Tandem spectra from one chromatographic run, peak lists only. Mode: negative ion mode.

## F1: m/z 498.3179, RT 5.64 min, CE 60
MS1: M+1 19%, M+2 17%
30-100%	61.9869
0-10%	79.9558 80.9637 96.9589

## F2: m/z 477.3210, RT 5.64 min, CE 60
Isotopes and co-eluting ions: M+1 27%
30-100%	61.9869 78.9575 79.9557 96.9585
0-10%	54.9070 59.0124 66.0492 123.0434 126.0537 332.6624 377.8691

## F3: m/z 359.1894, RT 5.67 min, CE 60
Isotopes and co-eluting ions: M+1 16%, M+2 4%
30-100%	79.9558

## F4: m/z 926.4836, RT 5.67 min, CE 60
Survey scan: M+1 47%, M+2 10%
30-100%	68.9603 526.3180 562.1972 632.5164

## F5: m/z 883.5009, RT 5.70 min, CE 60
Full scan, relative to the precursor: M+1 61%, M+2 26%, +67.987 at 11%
30-100%	103.9187 445.2059
10-30%	76.9610 87.9239 95.0643 106.9522 250.1147 264.2069 531.2638

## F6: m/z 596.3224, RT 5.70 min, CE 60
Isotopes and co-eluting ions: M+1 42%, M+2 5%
30-100%	132.0440 160.0392
10-30%	104.0491 131.0360 162.0543
0-10%	109.9682 141.1843 147.0317 158.9218

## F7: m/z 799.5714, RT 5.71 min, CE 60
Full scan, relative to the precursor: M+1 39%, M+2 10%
30-100%	59.0119 105.9924 135.8873 240.9885 264.0736 557.0456 720.6038

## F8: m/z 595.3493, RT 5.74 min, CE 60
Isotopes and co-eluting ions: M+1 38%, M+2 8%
30-100%	59.0123 94.0646 134.0962
10-30%	96.0805 124.0755
0-10%	95.8595 106.0648 120.0796 160.0396 198.0584 259.1830

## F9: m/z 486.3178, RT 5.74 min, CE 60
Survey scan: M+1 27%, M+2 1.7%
30-100%	61.9869

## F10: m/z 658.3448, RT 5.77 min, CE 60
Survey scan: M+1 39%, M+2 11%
30-100%	61.9869

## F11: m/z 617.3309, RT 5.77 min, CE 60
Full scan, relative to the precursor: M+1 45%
30-100%	51.9344 59.2949 71.4491 75.1958 79.0330 83.1393 92.3399 92.3455 95.3896 113.2853

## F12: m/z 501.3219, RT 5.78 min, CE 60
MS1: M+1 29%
30-100%	61.9869 92.3403
10-30%	57.0743 95.2752 95.5523 113.5214 152.4781
0-10%	51.2950

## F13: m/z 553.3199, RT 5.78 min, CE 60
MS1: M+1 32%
30-100%	79.9558 96.9586
10-30%	61.9869
0-10%	53.0114 95.9508 205.9806 274.2520 316.3449 553.3234

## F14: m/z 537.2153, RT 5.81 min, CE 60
30-100%	79.9559 96.9586
10-30%	95.9507
0-10%	61.9868 80.9637 300.9314 391.2838 445.2020

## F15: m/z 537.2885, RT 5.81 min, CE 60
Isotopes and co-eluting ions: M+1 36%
30-100%	79.9558 96.9586
10-30%	80.9636 95.9509
0-10%	61.9867 107.1194 220.0046 338.9267 382.0077 391.2836 427.3351 507.2414 521.1107 537.2866

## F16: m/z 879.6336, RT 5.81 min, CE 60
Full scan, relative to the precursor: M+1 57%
30-100%	195.2477 276.0816 475.1184 497.8496 766.5334

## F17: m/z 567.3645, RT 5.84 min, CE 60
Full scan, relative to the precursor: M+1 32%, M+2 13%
30-100%	61.9869
0-10%	108.9952 196.8832 265.0539 268.2750 313.0440

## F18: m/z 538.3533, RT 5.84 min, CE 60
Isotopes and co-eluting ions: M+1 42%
30-100%	72.0075 79.9560 96.9585 147.0439
10-30%	61.9867 95.9507
0-10%	164.0702 297.1712 338.6628 435.1526 446.9920 538.3541

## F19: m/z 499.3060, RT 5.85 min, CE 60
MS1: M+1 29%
30-100%	61.9870 79.9556
10-30%	80.9637 126.0174 410.1687 499.3076

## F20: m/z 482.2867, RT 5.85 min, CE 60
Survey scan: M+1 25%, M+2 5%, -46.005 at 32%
30-100%	61.9869

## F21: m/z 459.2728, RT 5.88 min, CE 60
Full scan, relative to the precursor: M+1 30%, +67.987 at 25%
30-100%	230.7547 280.7085 285.9501 366.3327

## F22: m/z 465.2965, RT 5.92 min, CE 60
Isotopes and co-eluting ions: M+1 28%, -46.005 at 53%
30-100%	58.0284 61.9867 96.9585 390.8294 452.8979

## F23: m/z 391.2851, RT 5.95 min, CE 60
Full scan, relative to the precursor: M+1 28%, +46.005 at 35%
30-100%	79.9560 391.2825
10-30%	52.9312 65.9502 305.9653

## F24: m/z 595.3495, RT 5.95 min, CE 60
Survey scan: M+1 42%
30-100%	59.0124 59.9605 73.0049 75.9117 78.9874 79.0041 82.8856 123.1503 124.0745 134.0956 313.6840 484.0182

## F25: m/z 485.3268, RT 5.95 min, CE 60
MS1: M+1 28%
30-100%	61.9869
0-10%	55.9489 83.0489 93.9022 166.0703 365.3919 456.2797 485.3251

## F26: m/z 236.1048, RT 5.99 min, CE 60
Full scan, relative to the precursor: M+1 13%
30-100%	148.0521
10-30%	96.9996 115.1131 177.0912 214.9122

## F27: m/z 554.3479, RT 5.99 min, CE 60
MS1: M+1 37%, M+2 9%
30-100%	61.9867 79.9558 96.9585 119.0488
10-30%	72.0075 74.0232 93.0331 95.9508 104.9274
0-10%	138.8366 281.7643

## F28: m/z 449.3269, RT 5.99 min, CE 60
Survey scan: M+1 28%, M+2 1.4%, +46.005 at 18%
30-100%	50.1371 53.3339 56.4237 56.6572 57.0331 59.0207 73.7392 92.3447 98.4766 261.6768 274.0709

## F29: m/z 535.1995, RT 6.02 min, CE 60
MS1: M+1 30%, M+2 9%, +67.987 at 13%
30-100%	51.9202 61.9868 201.7993 214.7946 228.2007 354.4127 443.1366 452.7521
10-30%	50.0523

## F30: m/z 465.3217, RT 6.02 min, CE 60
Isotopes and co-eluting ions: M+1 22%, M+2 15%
30-100%	57.0330 61.0396 69.0330 81.0973 93.0885 96.9587 170.9049 176.0546 321.0183 398.3094

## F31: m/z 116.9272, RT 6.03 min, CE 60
30-100%	99.9243
10-30%	100.9246 116.9273

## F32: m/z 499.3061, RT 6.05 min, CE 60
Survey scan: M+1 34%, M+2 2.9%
30-100%	61.9867 199.2181
10-30%	96.9592 161.1664

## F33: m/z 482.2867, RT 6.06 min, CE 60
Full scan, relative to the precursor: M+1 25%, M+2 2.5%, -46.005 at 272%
30-100%	61.9869

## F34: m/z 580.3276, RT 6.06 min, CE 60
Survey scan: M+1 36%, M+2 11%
30-100%	116.0492 144.0441
0-10%	84.0463 131.0361 146.0602 172.1880

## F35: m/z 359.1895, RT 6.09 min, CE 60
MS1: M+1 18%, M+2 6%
30-100%	79.9558
10-30%	92.3409
0-10%	56.6632 59.5492 63.8309 80.7492 84.6561 92.3460 132.4394 152.2559 157.0495 343.1032

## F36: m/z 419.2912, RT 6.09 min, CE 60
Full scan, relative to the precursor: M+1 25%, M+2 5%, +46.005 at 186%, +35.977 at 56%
30-100%	58.0281 68.9774 197.1437 212.8199 342.2665 342.6966

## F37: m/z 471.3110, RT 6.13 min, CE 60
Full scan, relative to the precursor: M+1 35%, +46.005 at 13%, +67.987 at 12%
30-100%	53.8401 63.4398 63.6544 85.3801 92.3413 96.9585 113.7707 141.2275 305.0081

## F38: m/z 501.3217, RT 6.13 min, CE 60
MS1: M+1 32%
30-100%	61.9869
0-10%	56.0860 156.0699 288.2753 318.9289 327.9480

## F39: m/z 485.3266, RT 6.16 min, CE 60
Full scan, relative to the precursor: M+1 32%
30-100%	61.9869
10-30%	261.2958 360.9872 485.3218
0-10%	54.9998 127.0043 134.1396

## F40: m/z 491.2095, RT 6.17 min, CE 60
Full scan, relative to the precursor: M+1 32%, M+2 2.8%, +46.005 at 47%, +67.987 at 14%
30-100%	61.9864 94.8965 99.9234 103.9188 120.0430 168.0157 488.5719

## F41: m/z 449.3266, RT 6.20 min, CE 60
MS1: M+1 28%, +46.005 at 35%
30-100%	125.9383 173.9293 395.9266 442.9861

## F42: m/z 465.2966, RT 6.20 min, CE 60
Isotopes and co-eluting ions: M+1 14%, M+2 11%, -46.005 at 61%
30-100%	61.9870 65.2359 92.3409 92.3462 96.9585 116.6455
10-30%	50.2811 74.4781 75.7935 192.3868 276.5923

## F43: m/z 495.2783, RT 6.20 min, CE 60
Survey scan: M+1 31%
30-100%	80.9636
0-10%	96.9586 312.1177

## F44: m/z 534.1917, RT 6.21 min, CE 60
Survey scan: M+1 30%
30-100%	61.9867
10-30%	118.9805 147.9399 391.1440 507.2490

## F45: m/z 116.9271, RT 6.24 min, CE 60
30-100%	99.9242
10-30%	116.9274
0-10%	92.3431 100.9245

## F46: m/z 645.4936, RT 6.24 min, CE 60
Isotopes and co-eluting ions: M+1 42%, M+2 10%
30-100%	61.9866 114.0695 191.1056 366.7926 461.2633 535.0981

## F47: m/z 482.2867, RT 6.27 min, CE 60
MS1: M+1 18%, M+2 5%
30-100%	61.9869
10-30%	80.9637
0-10%	50.0551 54.0819 59.8963 78.9576 96.9586 99.9159 137.8804 223.1561 406.9398

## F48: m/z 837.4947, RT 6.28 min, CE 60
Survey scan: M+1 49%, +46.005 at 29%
30-100%	67.9486 110.0742 148.9990 248.1540

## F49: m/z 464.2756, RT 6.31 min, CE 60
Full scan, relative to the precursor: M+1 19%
30-100%	61.9869
0-10%	59.0619 96.9591 246.0644 264.1390

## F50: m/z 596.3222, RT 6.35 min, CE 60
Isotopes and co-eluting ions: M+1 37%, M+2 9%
30-100%	160.0390
10-30%	62.0379 88.8911 118.0285 131.8788 132.0444 162.0556

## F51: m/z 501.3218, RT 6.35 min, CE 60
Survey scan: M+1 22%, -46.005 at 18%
30-100%	61.9868 194.8290 408.7452 487.4807

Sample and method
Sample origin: Rattus norvegicus
Instrument: Thermo Q Exactive Orbitrap
Preparation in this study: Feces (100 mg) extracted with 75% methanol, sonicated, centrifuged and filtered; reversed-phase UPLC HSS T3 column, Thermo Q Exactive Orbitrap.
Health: CCl4-induced liver fibrosis
Dose: 0.315 g/kg body weight
Time: 2 weeks
Treatment: Rhododendron molle extract
Material: feces
Project: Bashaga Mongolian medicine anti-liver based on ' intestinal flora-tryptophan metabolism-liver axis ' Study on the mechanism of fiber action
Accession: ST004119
